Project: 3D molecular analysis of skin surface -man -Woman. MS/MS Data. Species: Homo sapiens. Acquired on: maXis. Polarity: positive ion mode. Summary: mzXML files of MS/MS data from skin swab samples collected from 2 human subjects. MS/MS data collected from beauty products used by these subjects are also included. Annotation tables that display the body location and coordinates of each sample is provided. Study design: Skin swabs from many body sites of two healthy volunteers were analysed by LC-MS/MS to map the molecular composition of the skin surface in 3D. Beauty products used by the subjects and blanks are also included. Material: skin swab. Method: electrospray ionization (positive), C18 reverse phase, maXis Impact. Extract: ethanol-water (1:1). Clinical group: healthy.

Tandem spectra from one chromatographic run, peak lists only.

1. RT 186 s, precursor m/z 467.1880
121.0823 20
205.0818 14
212.0840 19
225.1102 19
233.1359 10
242.9622 22
251.1302 14
279.1745 15
283.1527 13
286.0538 18
288.0941 15
307.2394 6
329.3154 11
337.0976 13
346.1324 12
348.8557 8
357.2101 11
369.1121 10
404.7942 10
411.9819 14
412.4870 15
421.1994 14
438.1721 11
447.0703 17
449.1685 12
452.7061 8
467.1869 100

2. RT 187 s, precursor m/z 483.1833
109.0783 13
127.0994 7
172.0300 9
181.0525 15
215.0686 8
221.0645 9
227.1307 15
231.0605 16
243.1146 8
265.0805 14
295.0616 13
303.0849 12
325.0927 12
325.9976 7
333.1047 12
366.1664 15
369.0590 12
381.1164 9
415.1882 18
427.9710 11
457.2961 14
481.2498 13
481.6822 14
483.1807 100

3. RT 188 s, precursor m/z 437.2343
135.0397 14
147.0499 4
175.1585 12
180.0710 10
195.9315 10
210.1265 13
231.1135 15
248.0270 14
291.1157 18
292.3192 14
297.1268 10
303.0789 16
317.9478 13
323.1040 12
335.1785 15
337.0980 15
343.2468 7
357.3460 9
378.0684 5
397.1941 11
401.1986 13
424.4331 3
427.1314 10
430.7796 13
437.2347 100

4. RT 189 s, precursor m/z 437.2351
136.0405 9
136.0707 8
179.0758 10
195.0844 8
195.9423 7
197.1282 7
204.1138 7
250.0777 8
260.1228 7
260.8745 8
262.0588 8
263.1006 7
268.1578 7
273.8689 8
276.0736 7
293.1973 7
297.1091 9
320.1052 7
335.1634 8
343.1651 8
367.1187 7
380.7273 8
399.2389 8
410.0529 11
417.1080 9
435.1606 12
435.3184 8
437.2365 100

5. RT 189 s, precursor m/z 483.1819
153.0544 10
153.1332 9
181.0475 11
199.0864 12
207.0647 12
209.0830 11
214.0654 12
224.0869 9
234.0788 12
257.1364 11
267.0996 11
276.0405 7
277.0931 12
282.1721 8
283.1559 10
284.0542 13
297.1125 8
300.1152 7
315.1223 8
338.0995 9
349.1754 9
354.0608 9
412.6688 13
445.8925 12
451.1658 9
476.2104 7
481.2465 18
483.1846 100

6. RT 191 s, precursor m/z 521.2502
109.0240 16
189.0881 19
237.2625 18
238.9794 16
245.7216 17
267.1530 18
267.1808 18
278.0845 16
279.1194 19
279.1609 17
280.1128 20
291.1198 16
303.0911 22
309.1399 22
310.1136 23
365.1570 17
377.1741 18
386.0975 17
414.7291 18
433.1076 24
440.1487 18
442.1176 18
450.6668 20
487.9260 16
498.2637 16
513.7455 18
519.1387 47
521.2530 100

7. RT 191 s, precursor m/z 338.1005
137.0545 29
156.0706 30
205.0873 27
211.0850 22
217.1427 18
221.1024 27
225.0920 18
226.1204 28
232.8349 16
241.0979 23
243.1761 29
249.0996 33
250.0838 29
251.8148 17
258.2129 20
265.1415 29
276.0635 18
279.0878 18
284.0540 21
291.1117 24
291.1626 18
301.1987 18
306.0576 29
318.1814 21
323.1140 20
327.1659 30
335.9435 15
338.1028 100

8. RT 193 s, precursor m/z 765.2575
151.0469 27
185.0432 34
188.0361 33
199.8512 27
210.0513 29
217.0755 28
275.8788 27
295.1400 30
297.0648 28
325.0888 26
330.0998 27
337.0868 26
353.0992 34
423.2608 30
435.1527 42
446.6539 31
506.6564 32
509.0786 25
579.1622 27
594.1985 27
603.1934 27
604.1960 30
607.1104 43
638.8726 31
650.6228 32
664.3718 27
677.9432 27
765.2648 100

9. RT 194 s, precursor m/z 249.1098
103.0624 14
115.0511 18
127.1218 14
128.0570 19
129.0771 21
131.0838 18
135.0627 14
141.0666 33
145.0629 22
151.9729 14
159.0763 17
160.0746 20
173.0678 20
180.1189 19
187.0766 15
189.0145 14
193.0935 19
197.0417 14
201.0967 17
202.0660 17
203.1227 15
204.0684 15
208.0943 20
209.1091 16
233.1243 21
234.0973 15
247.1164 22
249.1101 100

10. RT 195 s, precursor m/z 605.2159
177.0495 9
181.0872 9
249.1116 9
257.2227 9
261.0804 12
265.1443 10
271.1355 15
280.1398 9
297.1642 10
323.1466 9
365.1378 14
367.1608 15
382.1775 11
395.2207 10
415.1188 10
454.9493 11
466.0069 9
496.1961 17
517.6785 9
526.1633 15
549.1873 10
565.7522 10
587.3212 16
602.2014 12
602.6998 11
603.2066 37
603.2576 9
605.2166 100

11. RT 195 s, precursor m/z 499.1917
151.0420 14
153.0225 16
181.0524 12
185.0756 9
194.0636 12
196.2211 9
200.0538 11
219.1125 11
265.1331 11
267.1578 9
274.1129 16
279.1413 10
285.1121 9
299.1404 10
311.0821 9
324.1600 11
327.1627 12
333.0862 9
343.1001 10
344.0988 9
366.4518 9
369.0319 11
459.1790 10
460.9720 10
463.7282 9
496.5331 19
497.2785 16
499.1935 100

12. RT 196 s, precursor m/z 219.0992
94.9443 16
95.0801 17
115.0531 27
123.9440 19
126.8750 20
128.0558 25
129.0667 25
131.0450 19
132.0495 24
160.0569 21
173.8515 10
174.0720 17
175.0717 19
185.1161 20
187.0955 21
188.0851 19
188.1260 25
189.0910 31
190.1050 15
191.7717 17
196.0816 21
201.0898 19
201.1444 18
209.0888 20
217.0753 12
219.0992 100

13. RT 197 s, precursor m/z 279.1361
103.0139 40
117.9014 47
144.0577 53
151.8036 51
165.0534 53
166.8148 59
181.0951 59
183.0987 92
199.1510 78
201.0063 49
205.9321 63
208.1372 44
209.0945 49
211.0801 60
221.0819 50
225.0981 69
227.0313 59
228.2897 46
233.1723 59
245.2135 47
251.1522 56
258.0756 67
258.7315 37
261.0642 40
261.1125 47
263.1232 54
277.1081 100
277.1355 53

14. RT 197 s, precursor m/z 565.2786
173.0598 16
175.0871 18
177.1103 18
209.1089 15
237.1125 15
250.1092 15
253.1338 14
267.1518 22
281.1333 14
283.1559 14
291.0406 17
293.1360 15
295.1534 14
323.1346 15
323.1749 15
337.1559 15
345.1517 19
400.1940 14
458.1002 17
476.1323 14
506.2305 14
519.2326 16
539.1812 14
551.8769 14
562.2162 15
562.7024 14
563.1330 26
565.2822 100

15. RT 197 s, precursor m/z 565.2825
78.9626 23
153.0298 16
225.1160 18
238.1127 21
253.1496 16
268.1643 21
277.1296 18
279.1212 21
293.0985 17
299.1436 17
311.1416 15
315.2063 16
322.1704 19
325.2752 16
337.0938 19
358.7012 18
381.1158 18
387.1701 17
416.2548 20
427.0608 20
443.1397 16
460.1046 16
472.2143 18
477.7971 16
539.1766 16
560.6316 16
563.1480 50
565.2794 100

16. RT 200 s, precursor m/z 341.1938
108.0187 16
110.0638 18
111.0851 22
139.1107 14
147.1150 22
153.0546 15
163.0771 29
164.1395 17
165.0767 33
170.0049 25
171.0602 16
181.0472 100
188.0581 17
189.0611 21
194.9603 23
223.1349 22
223.1705 17
262.0560 21
271.1357 17
279.0851 24
282.1190 27
293.0819 20
294.9932 15
295.0513 15
325.1072 17
339.1393 56
339.1776 46
341.1910 26

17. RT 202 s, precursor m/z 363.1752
104.0305 77
106.9806 72
108.0579 75
133.0624 82
137.0559 75
163.0777 67
167.0656 82
171.0497 89
187.0739 67
209.1091 68
216.1176 65
226.0609 72
226.1088 81
251.0735 95
253.0928 67
258.7701 70
265.1095 95
295.1276 81
296.1427 65
305.1498 70
309.1753 72
309.2103 89
314.1014 77
319.1198 100
327.1534 68
334.1515 70
361.1143 70
363.1804 86

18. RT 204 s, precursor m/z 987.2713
157.0596 23
162.0322 26
201.0121 27
243.0616 22
292.9727 20
302.9391 22
313.0969 27
327.1736 18
349.0901 22
355.0768 18
382.0920 20
398.1305 23
409.2285 18
411.5014 18
488.2258 22
504.1507 19
505.0493 20
505.1306 100
505.4565 19
506.1301 68
507.1270 18
637.2136 25
643.6457 25
726.1589 20
783.2387 20
846.7294 20
922.1167 22
969.2056 22

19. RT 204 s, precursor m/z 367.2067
123.0394 21
166.0549 10
169.0537 11
188.1699 10
189.9817 9
196.1236 14
208.0685 11
208.7552 10
209.1523 11
211.1316 10
218.1339 11
233.1755 16
236.1366 27
237.1364 10
271.0995 10
288.1753 13
295.0511 10
296.0913 17
308.9619 11
311.0816 12
331.1783 18
334.1697 11
335.1382 14
343.1028 12
346.6586 12
365.1371 100
365.1854 27
367.2059 57

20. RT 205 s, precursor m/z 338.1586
123.9218 10
133.0624 10
153.0914 11
181.0925 13
188.1070 16
189.1567 10
192.0171 12
194.1495 15
197.1227 15
219.1212 12
225.1119 16
239.2474 11
241.1229 15
263.1491 12
268.1612 10
281.0733 16
284.1080 15
290.2670 10
296.0912 14
296.1768 15
319.0165 10
319.0841 12
321.1638 10
323.1143 10
329.1854 19
332.1605 12
336.1548 14
338.1614 100

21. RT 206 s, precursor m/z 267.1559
136.8194 3
139.0730 3
139.1246 3
152.0613 3
165.0330 3
167.0746 4
177.0574 3
189.1266 5
190.0626 4
190.9650 3
193.0888 3
199.1202 3
199.1820 3
204.9252 4
205.0847 7
209.0169 3
212.9342 3
217.0840 3
226.0818 4
242.1656 3
247.0935 3
249.1134 5
249.1432 5
253.1593 3
258.0853 4
265.1039 3
265.1399 20
267.1560 100

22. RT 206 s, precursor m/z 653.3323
113.0636 21
120.0966 19
124.0504 23
142.0248 20
151.0519 23
181.0711 24
211.1286 21
265.1257 23
267.1475 20
281.0834 20
289.1627 24
293.1191 20
305.1289 21
313.2060 23
337.1026 45
341.1956 21
366.1324 22
369.2269 21
500.3145 25
518.2945 20
545.1832 25
558.3956 26
572.4137 28
577.5443 28
585.1843 22
644.3426 23
649.3287 20
653.3319 100

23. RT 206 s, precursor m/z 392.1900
101.1017 24
123.0460 21
156.1081 20
160.0602 20
165.0407 19
166.0830 18
167.0335 23
167.0707 18
172.0559 19
177.0925 19
189.0692 22
194.0968 29
195.0602 23
205.0819 18
206.1007 21
221.0731 18
249.0779 26
260.1517 100
261.1529 49
263.1427 27
272.1195 25
280.0965 27
325.1354 18
341.1147 21
345.0853 20
372.2161 19
373.1921 29
392.1937 50

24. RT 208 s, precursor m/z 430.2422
115.0420 30
123.1118 26
163.0750 23
182.0445 20
185.1188 27
204.0768 27
210.0770 23
216.1185 23
235.0024 27
239.0749 32
246.8618 21
263.0941 22
267.1516 23
286.1209 24
308.1225 23
310.1172 21
317.9792 35
318.8671 27
321.1707 22
333.2094 27
341.1880 24
355.1439 53
380.2574 21
409.6660 27
423.1621 51
426.9373 24
428.7323 22
430.2414 100

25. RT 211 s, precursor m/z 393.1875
93.0686 10
136.1148 10
142.0817 16
167.0790 12
167.1054 11
180.0814 14
199.0611 11
211.0909 12
214.0887 13
238.0512 14
246.1431 16
255.0628 11
259.0677 12
265.1417 12
299.1172 14
307.1311 16
311.0819 11
336.3706 14
350.4299 11
368.2177 16
373.2072 16
375.2055 14
377.1279 11
377.2207 12
390.6989 15
391.1908 14
391.2220 11
393.1853 100

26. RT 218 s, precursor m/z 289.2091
90.0671 25
98.9736 17
99.0469 6
109.0491 24
128.9844 24
144.9526 17
170.1519 100
171.0809 28
171.1593 31
201.0233 22
210.0859 29
227.1395 27
231.1375 22
243.1205 19
245.0734 49
251.0924 21
252.1311 23
254.9867 19
261.9269 14
273.1482 24
289.2056 22

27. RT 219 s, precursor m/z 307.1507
92.0631 16
112.9195 12
125.0609 11
133.9683 13
156.7999 9
166.0493 9
170.1316 13
174.0691 10
175.9781 11
183.1443 12
191.0747 15
210.1518 12
215.1410 11
216.1142 9
226.1232 12
227.0640 10
235.1333 9
245.1446 13
245.2256 12
249.1465 8
275.8484 9
279.8561 15
289.1237 15
296.8206 13
302.7202 11
305.0518 11
305.1336 10
307.1529 100

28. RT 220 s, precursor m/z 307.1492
120.1159 5
123.0744 4
144.0526 4
155.1047 5
162.9452 4
172.1130 6
188.1557 4
189.0906 4
193.0468 5
195.0709 4
196.0534 5
207.0901 4
211.0818 5
221.0903 4
225.1843 4
245.0603 6
254.1287 5
259.7854 6
269.0969 4
273.1903 4
285.1753 4
290.8941 5
293.8583 5
297.2081 6
305.1328 19
305.1577 5
305.2047 4
307.1529 100

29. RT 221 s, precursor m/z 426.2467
79.8706 100
105.0111 82
109.0987 66
154.0579 66
200.1011 77
220.1443 69
223.1252 82
225.1067 74
242.1093 84
258.1071 77
263.1357 89
266.1404 71
267.0601 69
267.0861 77
307.6785 68
313.1736 71
333.2380 82
343.1535 68
351.2018 71
368.1292 71
376.2620 73
387.2007 74
399.0991 71
404.2289 85
413.6673 76
415.7182 85
418.1445 77
424.2226 76

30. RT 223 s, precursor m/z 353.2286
101.9638 11
139.0444 13
139.1102 11
171.1013 11
191.1543 10
201.0990 11
207.1330 12
218.1672 14
226.8450 12
239.1299 11
243.0547 10
252.2569 11
258.0942 10
291.1928 10
293.0229 13
295.9877 10
297.1497 11
301.1015 10
319.1509 14
324.1089 13
333.1616 10
337.2027 11
340.2468 13
341.0991 11
350.8988 11
351.1761 51
351.2107 46
353.2288 100

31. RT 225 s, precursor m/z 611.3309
131.0609 6
181.0467 8
233.0742 7
239.1487 7
259.0804 7
271.1515 9
297.1638 7
305.7060 8
337.1082 6
366.1275 7
401.1119 7
401.1403 8
405.1683 8
412.1673 7
430.0808 9
451.0683 7
471.2758 8
480.7642 10
525.0583 8
528.1871 7
551.1240 8
595.1781 6
600.3279 12
608.3188 9
608.8478 19
609.0826 7
609.3383 19
611.3272 100

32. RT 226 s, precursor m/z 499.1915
123.0482 34
127.0611 26
151.0384 72
154.0681 25
156.9946 25
169.0484 60
176.1791 32
184.0318 22
194.9906 22
220.9280 23
233.0751 38
275.0923 24
287.0814 27
288.1142 25
289.1488 47
295.0816 25
299.1643 22
303.8160 23
304.0797 30
311.0854 25
313.1021 28
314.0892 33
341.1072 23
393.1538 31
451.1193 25
461.1342 22
497.1714 26
499.1876 100

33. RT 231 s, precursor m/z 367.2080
99.8629 18
107.0507 18
108.0394 25
120.0793 19
159.1193 17
183.0937 16
184.0807 19
196.1043 17
202.8280 17
208.7640 14
225.7979 16
249.1128 16
251.1285 27
267.1554 18
273.0729 17
273.1485 16
279.3478 16
281.1772 16
291.1429 17
309.1686 33
312.7310 16
329.1859 15
331.1533 18
359.1694 15
365.0628 23
365.1334 100
365.1940 30
367.2059 98

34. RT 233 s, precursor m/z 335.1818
97.9016 19
131.0864 24
132.9617 20
138.1243 31
152.0592 32
160.9904 33
165.0667 24
185.0760 20
197.1679 39
221.0692 43
223.1233 20
247.0472 10
249.0346 17
255.1335 35
255.1748 21
265.1458 14
267.1557 18
268.0967 24
273.1522 14
291.1467 22
314.7198 40
317.1750 26
318.1790 27
324.1070 14
326.6776 25
330.9944 23
333.1711 27
335.1854 100

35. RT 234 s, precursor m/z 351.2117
99.0787 9
129.8563 9
141.0612 8
145.9513 8
175.8467 6
196.0959 7
203.1088 6
207.0536 7
209.1208 6
215.9102 8
238.9923 6
249.1756 6
259.1295 7
263.9315 8
293.1437 14
295.1095 9
295.1779 6
304.0906 7
305.1954 6
308.2035 6
310.1423 7
313.1395 8
321.6638 6
327.1307 7
338.8654 6
349.1619 9
349.1883 17
351.2143 100

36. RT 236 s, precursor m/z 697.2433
126.9983 61
134.8268 57
181.0499 73
217.1223 73
219.1212 73
230.0886 63
259.0293 64
278.1013 64
306.0473 60
352.2244 61
364.7314 67
365.1420 61
371.1990 74
373.2380 80
379.2104 56
383.1702 66
383.2286 66
401.1582 63
435.1690 57
511.2631 66
518.8880 79
526.2406 60
543.2281 66
543.3070 59
589.5012 100
611.6105 83
626.4616 80
688.4045 76

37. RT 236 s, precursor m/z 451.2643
87.8874 24
123.0393 23
213.0968 20
233.0690 23
256.1224 19
266.1539 23
267.1191 19
271.1583 30
314.8636 17
334.0821 19
339.2277 23
349.1866 22
385.1246 19
387.1897 28
393.1183 23
393.2248 20
395.1651 24
397.1062 24
417.2300 18
431.1922 22
434.2104 24
437.2725 20
445.8211 21
449.2167 36
449.2484 19
449.2542 76
449.3118 22
451.2659 100

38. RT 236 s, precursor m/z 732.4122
107.0917 51
149.0500 29
167.0565 36
181.0513 45
275.2541 30
317.1895 33
325.0958 39
349.2163 35
387.2328 32
389.1936 29
391.1948 35
407.1120 32
407.1907 33
429.2766 35
431.0558 32
445.1237 29
525.2867 32
542.1525 32
565.1744 33
575.1405 34
578.2282 33
581.6505 45
615.6683 34
711.9138 30
729.6703 37
730.4501 39
730.9074 34
732.4040 100

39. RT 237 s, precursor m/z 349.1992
105.0684 21
107.0855 17
117.0924 19
119.0540 16
121.0954 17
141.0894 21
159.1015 19
210.0858 20
235.1643 15
237.1095 17
245.8217 24
264.7304 14
267.1973 16
268.1677 18
287.1961 17
290.0930 17
297.1779 17
306.0335 14
307.2569 18
311.2119 16
313.1954 17
321.2031 14
330.1503 17
333.2049 18
342.1374 17
347.1380 15
347.1965 22
349.1996 100

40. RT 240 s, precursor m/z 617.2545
121.0165 21
136.0754 16
195.0656 16
211.0938 16
249.1500 14
257.0693 14
263.0554 13
285.1690 13
305.1432 16
311.1837 20
317.1421 13
337.0974 13
351.2239 14
365.1191 17
379.1909 15
391.1711 14
393.1221 16
393.1971 15
404.1495 13
413.0408 13
463.2136 14
510.1519 14
537.3110 13
559.3598 13
609.2942 14
609.7463 23
614.3798 14
617.2562 100

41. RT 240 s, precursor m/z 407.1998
144.0839 19
181.1192 22
204.9763 22
209.1118 25
209.1521 22
233.0841 24
235.1336 25
261.1574 26
271.8535 23
289.1320 21
294.1386 23
302.0595 28
307.1625 19
317.1138 31
350.2063 27
366.1581 20
370.2217 20
371.1874 32
373.1995 22
383.9458 22
386.1016 34
391.2084 21
401.2139 33
404.9742 29
405.1464 23
405.1837 100
405.2249 22
407.2046 77

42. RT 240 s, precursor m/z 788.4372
186.9948 53
236.0073 67
243.1297 48
345.2071 63
366.1467 58
367.1300 54
381.0419 47
382.9480 49
387.1152 48
389.2014 61
417.2218 71
452.2698 53
467.2921 65
493.2871 51
505.2502 60
617.2297 48
621.3458 48
656.0862 58
678.7357 53
679.2387 77
687.9031 70
695.1364 49
749.2354 49
781.1949 82
785.2445 54
786.2209 60
786.8456 53
788.4277 100

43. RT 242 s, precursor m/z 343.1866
95.0880 42
107.0506 23
131.0429 40
133.0992 39
141.0186 26
142.9586 19
147.0884 44
153.0743 18
155.1079 53
161.0331 19
163.0742 100
173.0888 28
181.0417 29
189.1268 28
223.0635 31
249.1903 29
263.1074 28
271.0701 26
277.0802 20
283.1697 22
289.2136 33
307.0130 30
307.1633 26
307.1909 20
311.1209 19
313.2027 28
332.1390 42
341.1499 42

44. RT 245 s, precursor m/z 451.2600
105.1440 17
116.0631 12
183.1016 14
193.1082 12
195.0992 15
206.1351 11
228.1365 13
238.0546 12
239.0998 14
245.1389 11
257.1143 13
281.1369 13
290.8168 11
292.2407 11
298.8789 12
323.3185 15
333.2099 16
336.1848 12
337.7083 17
364.7431 13
371.8362 15
393.1817 12
415.2122 12
419.9424 12
434.1527 15
441.2148 17
449.2489 27
451.2663 100

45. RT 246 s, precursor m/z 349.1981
75.9152 12
108.0558 13
117.0666 11
133.9156 11
152.0417 10
193.1192 8
194.8935 17
213.0650 11
214.1500 8
236.1237 11
241.0333 10
246.1496 10
251.1587 9
252.1122 11
265.0901 11
272.2214 8
300.1085 14
307.1418 11
310.6926 4
315.8217 14
328.0706 7
330.6750 6
333.1953 15
337.1964 15
347.1800 12
349.1980 100

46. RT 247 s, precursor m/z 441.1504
163.0421 21
171.0548 17
191.0723 18
197.1339 18
211.0303 18
231.1012 28
233.0795 22
237.0482 17
245.1045 19
266.0630 19
292.1317 20
314.0767 21
354.2220 17
355.8910 19
363.3947 23
366.2574 19
389.2998 18
392.2073 19
407.1362 21
416.6531 18
421.2140 16
423.2771 17
427.2626 18
438.2596 17
439.2173 30
439.2623 25
439.3059 44
441.1502 100

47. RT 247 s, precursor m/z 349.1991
139.0377 18
147.1100 14
155.0530 15
165.9292 16
170.0904 5
181.0443 7
183.0961 11
191.0310 11
203.1255 17
205.1161 10
208.1373 9
218.1677 16
262.0687 16
265.0770 17
267.1550 16
275.2060 14
281.0833 21
288.1042 22
300.7915 16
315.1181 16
323.7587 14
331.1885 12
333.0971 13
333.2533 16
346.0584 10
347.1396 17
347.1700 19
349.2002 100

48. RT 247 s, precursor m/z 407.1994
123.0725 21
141.0469 27
174.0169 22
185.1297 16
199.0444 17
203.2390 20
208.0885 23
223.0900 20
229.1356 18
233.1050 23
248.0142 16
251.1191 17
253.1402 15
255.0756 16
265.1062 19
271.1682 16
295.1262 18
305.0941 19
321.1603 15
349.2090 18
355.2304 24
360.1428 21
373.2420 17
391.0099 18
400.3216 19
405.1762 20
405.2167 19
407.2046 100

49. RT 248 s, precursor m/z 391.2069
132.0518 23
141.0941 21
161.1340 25
163.1079 18
190.0667 22
201.0036 18
203.1454 19
230.1068 22
233.1086 20
245.1388 35
249.1219 23
259.1415 28
260.1614 21
261.2187 28
263.0943 20
288.0806 19
317.2061 20
321.1781 19
331.1891 19
347.1033 26
347.1737 21
357.2365 24
374.1951 23
375.1633 20
375.2173 23
383.7082 19
389.1845 26
391.2057 100

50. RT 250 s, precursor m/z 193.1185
99.0390 26
130.0717 26
133.0968 23
135.0500 26
139.0800 25
152.1030 25
158.9384 14
158.9635 26
160.8209 19
161.0608 19
174.0667 24
175.0451 34
187.7742 27
191.1879 22
193.1188 100

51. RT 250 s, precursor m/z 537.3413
139.1152 47
205.0249 40
227.1035 41
249.1565 43
254.0849 38
298.0879 52
299.0818 37
315.2242 38
321.0676 38
328.0922 44
341.1294 39
358.1324 61
362.9207 37
413.2231 42
427.6906 38
432.0566 52
439.2352 38
460.2031 47
461.1985 42
481.2777 43
483.2468 38
510.2198 41
513.5837 54
520.3583 42
534.3054 39
535.2647 79
535.2945 69
537.3416 100
